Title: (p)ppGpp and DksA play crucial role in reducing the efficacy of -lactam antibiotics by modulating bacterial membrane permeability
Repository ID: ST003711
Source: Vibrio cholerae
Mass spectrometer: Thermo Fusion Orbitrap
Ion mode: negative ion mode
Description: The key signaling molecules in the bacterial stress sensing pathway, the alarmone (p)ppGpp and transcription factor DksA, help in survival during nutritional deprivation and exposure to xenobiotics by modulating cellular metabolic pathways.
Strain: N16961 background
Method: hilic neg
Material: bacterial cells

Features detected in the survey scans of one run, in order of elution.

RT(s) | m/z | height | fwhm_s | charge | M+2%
1270 | 666.4807 | 5.4e3 | 37 | - | -
1271 | 494.6361 | 5.8e3 | 27 | - | -
1273 | 468.6120 | 1.1e4 | 94 | - | -
1273 | 378.7110 | 8.6e3 | 105 | - | -
1273 | 360.7394 | 5.5e3 | 50 | - | -
1273 | 470.6666 | 5.5e3 | 37 | - | -
1273 | 630.5219 | 5.2e3 | 51 | - | -
1273 | 450.6461 | 5.1e3 | 62 | - | -
1273 | 238.9941 | 5.0e3 | 7 | - | -
1275 | 322.7441 | 3.0e4 | 110 | - | -
1275 | 494.6538 | 1.2e4 | 98 | - | -
1275 | 496.6512 | 8.9e3 | 82 | - | -
1275 | 134.9444 | 6.2e3 | 41 | - | -
1275 | 466.5912 | 5.2e3 | 12 | - | -
1275 | 594.6284 | 5.1e3 | 76 | - | -
1277 | 570.5839 | 8.7e3 | 73 | - | -
1277 | 478.6796 | 8.5e3 | 73 | - | -
1277 | 552.6130 | 8.5e3 | 106 | - | -
1277 | 496.6333 | 6.2e3 | 73 | - | -
1277 | 474.6904 | 6.2e3 | 105 | - | -
1277 | 382.7000 | 5.6e3 | 106 | - | -
1277 | 436.6694 | 5.5e3 | 58 | - | -
1279 | 398.6741 | 1.6e4 | 87 | - | -
1279 | 456.6325 | 9.3e3 | 94 | - | -
1279 | 117.9547 | 9.0e3 | 129 | - | -
1280 | 94.9249 | 4.6e4 | 46 | - | -
1280 | 404.7470 | 9.7e3 | 98 | - | -
1280 | 169.8770 | 8.2e3 | 12 | - | -
1280 | 402.7495 | 8.0e3 | 83 | - | -
1280 | 108.0214 | 7.9e3 | 27 | - | -
1280 | 554.6100 | 7.0e3 | 90 | - | -
1280 | 308.7675 | 6.8e3 | 94 | - | -
1280 | 618.4746 | 6.6e3 | 108 | - | -
1280 | 668.4778 | 6.0e3 | 67 | - | -
1280 | 340.7729 | 5.9e3 | 122 | - | -
1280 | 458.6298 | 4.9e3 | 51 | - | -
1280 | 672.5198 | 4.9e3 | 28 | - | -
1282 | 240.7982 | 2.4e4 | 133 | - | -
1282 | 94.9804 | 1.8e4 | 163 | - | -
1282 | 414.7055 | 9.0e3 | 98 | - | -
